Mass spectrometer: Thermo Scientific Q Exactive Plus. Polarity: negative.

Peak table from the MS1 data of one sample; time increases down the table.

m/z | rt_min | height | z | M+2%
190.9288 | 9.85 | 4.5e5 | 1 | -
146.9389 | 9.85 | 2.8e5 | - | -
284.0968 | 9.87 | 1.8e5 | 1 | -
478.3181 | 9.89 | 7.4e5 | 1 | 5
528.2645 | 9.89 | 6.9e5 | 1 | 4
442.1912 | 9.89 | 4.6e5 | 1 | -
781.4101 | 9.89 | 2.1e5 | 1 | -
328.1231 | 9.90 | 1.4e5 | 1 | -
423.2758 | 9.91 | 7.4e5 | 1 | 4
432.2432 | 9.91 | 2.1e5 | 1 | -
764.3744 | 9.92 | 1.4e5 | 1 | 16
827.4168 | 9.92 | 9.8e5 | 1 | 12
468.2146 | 9.92 | 2.9e5 | 1 | -
445.1907 | 9.93 | 5.5e5 | 1 | 4
279.6148 | 9.93 | 2.2e5 | 2 | -
399.1753 | 9.94 | 4.9e5 | 1 | 3
401.2298 | 9.94 | 1.7e5 | 1 | -
569.3341 | 9.94 | 1.5e5 | 1 | -
571.3715 | 9.95 | 7.5e5 | 1 | 5
321.1591 | 9.95 | 6.3e5 | 1 | 30
353.1700 | 9.95 | 2.7e5 | 1 | -
751.3620 | 9.96 | 1.8e5 | 1 | -
521.3605 | 9.98 | 1.3e5 | 1 | -
412.1805 | 9.99 | 2.2e5 | 1 | -
267.1243 | 9.99 | 2.2e5 | 1 | -
825.4378 | 9.99 | 1.7e5 | 1 | -
526.2489 | 10.00 | 1.0e5 | - | -
565.3232 | 10.01 | 1.8e5 | 1 | -
497.3129 | 10.01 | 1.2e5 | - | -
443.1751 | 10.01 | 4.3e5 | 1 | -
466.1990 | 10.01 | 2.0e5 | 1 | -
411.2395 | 10.02 | 2.2e5 | 1 | -
223.0980 | 10.02 | 1.1e5 | - | -
871.4697 | 10.03 | 6.7e5 | 1 | 12
453.2864 | 10.04 | 7.9e5 | 1 | 5
397.1696 | 10.04 | 3.9e5 | 1 | -
513.3442 | 10.04 | 5.1e5 | 1 | 6
415.2168 | 10.04 | 1.3e5 | 1 | -
535.3763 | 10.06 | 1.2e5 | 1 | -
547.3876 | 10.06 | 1.0e5 | 1 | -
468.2147 | 10.07 | 5.4e5 | 1 | 4
795.3900 | 10.07 | 1.6e5 | 1 | -
566.2415 | 10.08 | 1.9e5 | 1 | -
653.3199 | 10.08 | 1.1e5 | 1 | -
469.2815 | 10.09 | 7.0e5 | 1 | 5
423.2759 | 10.09 | 3.0e5 | 1 | -
487.2379 | 10.09 | 1.3e5 | 1 | -
869.4908 | 10.09 | 1.4e5 | 1 | -
567.3005 | 10.10 | 1.8e5 | 1 | -
146.9662 | 10.11 | 5.6e5 | - | -
429.1958 | 10.11 | 1.5e5 | 1 | -
1093.5311 | 10.11 | 1.2e5 | 1 | -
1097.5605 | 10.12 | 1.0e5 | 1 | -
915.4983 | 10.13 | 6.5e5 | 1 | 14
475.2684 | 10.14 | 1.8e5 | 1 | -
473.2221 | 10.15 | 1.0e5 | 1 | -
565.3231 | 10.15 | 1.0e5 | - | -
314.1200 | 10.17 | 2.1e5 | 2 | -
504.2935 | 10.17 | 1.0e6 | 1 | 5
281.0888 | 10.17 | 2.6e5 | 1 | 7
839.4418 | 10.17 | 1.3e5 | 1 | -
181.1238 | 10.17 | 1.2e5 | 1 | -
225.1137 | 10.18 | 3.2e5 | 1 | -
478.3182 | 10.19 | 3.2e5 | 1 | -
913.5196 | 10.19 | 1.2e5 | 1 | -
563.3824 | 10.20 | 2.0e5 | 1 | -
411.2396 | 10.20 | 1.1e5 | 1 | -
403.1406 | 10.20 | 1.0e5 | 1 | -
345.0622 | 10.21 | 4.0e5 | 1 | -
592.3978 | 10.21 | 1.4e5 | 1 | -
379.2134 | 10.22 | 5.6e5 | 1 | -
959.5094 | 10.23 | 5.2e5 | 1 | 17
513.3446 | 10.23 | 1.5e5 | 1 | -
379.2339 | 10.24 | 1.0e5 | - | -
526.2488 | 10.25 | 8.8e5 | 1 | 3
381.2289 | 10.25 | 7.5e5 | 1 | 3
1095.5463 | 10.25 | 3.7e5 | 1 | -
373.1874 | 10.25 | 1.6e5 | 1 | -
262.6209 | 10.25 | 1.4e5 | 2 | -
883.4706 | 10.28 | 1.1e5 | 1 | -
432.2510 | 10.28 | 1.1e5 | 1 | -
464.3023 | 10.29 | 1.0e6 | 1 | 5
511.3284 | 10.29 | 5.3e5 | 1 | -
497.3129 | 10.30 | 1.1e5 | 1 | -
517.3178 | 10.31 | 1.4e5 | 1 | -
447.2507 | 10.31 | 1.2e5 | 1 | 12
429.1958 | 10.32 | 5.8e5 | 1 | 4
421.2601 | 10.32 | 5.4e5 | 1 | -
1003.5370 | 10.32 | 4.4e5 | 1 | 18
467.2656 | 10.32 | 3.8e5 | 1 | -
450.2980 | 10.33 | 2.0e5 | 1 | 8
569.3161 | 10.34 | 5.0e5 | 1 | 4
499.3286 | 10.34 | 1.1e5 | 1 | -
478.3181 | 10.35 | 3.5e5 | 1 | 5
498.2904 | 10.35 | 1.6e5 | 1 | -
146.9662 | 10.37 | 5.5e5 | - | -
539.3236 | 10.37 | 1.6e5 | 1 | -
384.2510 | 10.38 | 2.6e5 | 1 | -
293.1036 | 10.39 | 8.5e5 | 1 | -
552.2936 | 10.39 | 2.5e5 | 1 | 7
480.2973 | 10.39 | 2.4e5 | 1 | 7
394.1988 | 10.39 | 1.0e5 | - | -
413.2010 | 10.41 | 5.8e5 | 1 | 3
1047.5649 | 10.41 | 3.6e5 | 1 | 19
157.1236 | 10.41 | 2.0e5 | 1 | -
346.2240 | 10.41 | 1.8e5 | 1 | -
272.1298 | 10.41 | 1.7e5 | 1 | -
285.0807 | 10.41 | 1.1e5 | 1 | -
464.3023 | 10.41 | 3.9e5 | - | -
381.2288 | 10.42 | 4.3e5 | 1 | -
653.3197 | 10.42 | 1.2e5 | - | -
526.2487 | 10.43 | 8.6e5 | 1 | 3
225.1136 | 10.44 | 9.1e5 | 1 | -
279.1606 | 10.44 | 2.5e5 | 1 | -
497.3126 | 10.45 | 2.7e5 | 1 | -
605.2989 | 10.45 | 1.6e5 | 1 | -
428.2118 | 10.45 | 1.0e5 | 1 | -
1009.4902 | 10.46 | 1.3e5 | 1 | 16
1091.5718 | 10.48 | 3.3e5 | 1 | 21
343.2131 | 10.48 | 1.6e5 | 1 | -
373.0933 | 10.48 | 1.5e5 | 1 | -
514.2849 | 10.48 | 1.1e6 | 1 | 4
426.1963 | 10.50 | 7.4e5 | 1 | 3
607.3145 | 10.50 | 6.4e5 | 1 | 8
248.1297 | 10.50 | 2.4e5 | 1 | -
377.1976 | 10.51 | 3.6e5 | 1 | -
430.2274 | 10.51 | 1.4e5 | 1 | -
492.2975 | 10.51 | 1.2e5 | 1 | -
356.1758 | 10.52 | 4.6e5 | 2 | -
421.2602 | 10.52 | 1.1e5 | 1 | -
528.2641 | 10.54 | 1.5e5 | 1 | -
626.3550 | 10.55 | 8.9e5 | 1 | 8
287.0963 | 10.55 | 4.3e5 | 1 | 4
146.9662 | 10.56 | 5.9e5 | - | -
1135.5989 | 10.56 | 2.9e5 | 1 | 20
753.8001 | 10.56 | 2.5e5 | 2 | -
529.3390 | 10.56 | 2.2e5 | 1 | -
453.2872 | 10.57 | 2.3e5 | 1 | -
639.2772 | 10.57 | 1.0e5 | 2 | -
415.2167 | 10.58 | 1.3e5 | 1 | -
450.2981 | 10.58 | 1.8e5 | 1 | -
513.2900 | 10.58 | 1.5e5 | - | -
429.1957 | 10.59 | 1.9e5 | 1 | -
480.2970 | 10.59 | 1.2e5 | 1 | -
405.2648 | 10.60 | 2.7e5 | 1 | -
1047.5649 | 10.60 | 1.3e5 | 1 | -
527.3233 | 10.61 | 1.3e5 | 1 | -
485.2220 | 10.61 | 5.6e5 | 1 | -
605.2987 | 10.61 | 1.8e5 | 1 | -
397.1695 | 10.61 | 1.5e5 | 1 | -
411.2393 | 10.63 | 3.1e5 | 1 | -
1179.6257 | 10.63 | 1.8e5 | 1 | 26
432.2429 | 10.64 | 4.1e5 | 1 | -
531.3003 | 10.65 | 2.3e5 | 1 | -
480.2146 | 10.66 | 2.3e5 | 1 | -
315.1819 | 10.66 | 9.9e4 | - | -
379.2130 | 10.67 | 9.7e5 | 1 | 3
331.1305 | 10.68 | 2.4e5 | 1 | -
570.3442 | 10.68 | 2.4e5 | 1 | 10
337.0335 | 10.68 | 1.7e5 | 1 | -
1091.5720 | 10.68 | 1.4e5 | 1 | 24
146.9661 | 10.68 | 7.6e5 | - | -
430.2274 | 10.68 | 1.7e5 | 1 | -
387.2030 | 10.70 | 3.0e5 | 1 | -
685.3634 | 10.70 | 2.4e5 | 1 | 10
215.1291 | 10.70 | 7.6e5 | 1 | -
482.2304 | 10.70 | 2.0e5 | 1 | -
529.2846 | 10.70 | 1.8e5 | 1 | -
495.2969 | 10.70 | 1.2e5 | 1 | -
513.3438 | 10.72 | 6.6e5 | 1 | 5
357.0867 | 10.72 | 1.4e5 | 1 | -
605.2987 | 10.73 | 2.9e5 | 1 | -
441.2035 | 10.74 | 1.5e5 | - | -
397.2711 | 10.74 | 1.5e5 | 1 | -
573.2555 | 10.74 | 1.4e5 | 2 | -
427.1799 | 10.75 | 6.1e5 | 1 | -
462.2868 | 10.75 | 1.2e5 | 1 | -
1135.5991 | 10.75 | 1.1e5 | 1 | -
607.3143 | 10.76 | 8.8e5 | 1 | 8
511.3284 | 10.76 | 2.1e5 | 1 | -
327.2181 | 10.77 | 5.9e5 | 1 | 2
423.2755 | 10.79 | 5.6e5 | 1 | -
146.9661 | 10.80 | 6.1e5 | - | -
499.3282 | 10.80 | 3.0e5 | 1 | 11
367.1588 | 10.80 | 2.7e5 | 1 | -
331.1304 | 10.80 | 1.1e5 | 1 | -
146.9661 | 10.83 | 6.0e5 | - | -
101.9810 | 10.83 | 1.9e5 | - | -
129.9759 | 10.83 | 1.0e5 | - | -
411.1851 | 10.83 | 4.7e5 | 1 | 4
432.2430 | 10.83 | 1.5e5 | 1 | -
301.0721 | 10.83 | 1.3e5 | 1 | -
467.2114 | 10.85 | 2.2e5 | - | -
499.3283 | 10.87 | 3.2e5 | 1 | -
379.2130 | 10.87 | 1.8e5 | 1 | -
519.3451 | 10.87 | 1.3e5 | 1 | 14
329.0671 | 10.88 | 1.4e5 | 1 | -
248.0979 | 10.90 | 4.1e5 | 1 | 6
115.0401 | 10.90 | 2.7e5 | 1 | -
450.2978 | 10.90 | 1.2e5 | 1 | -
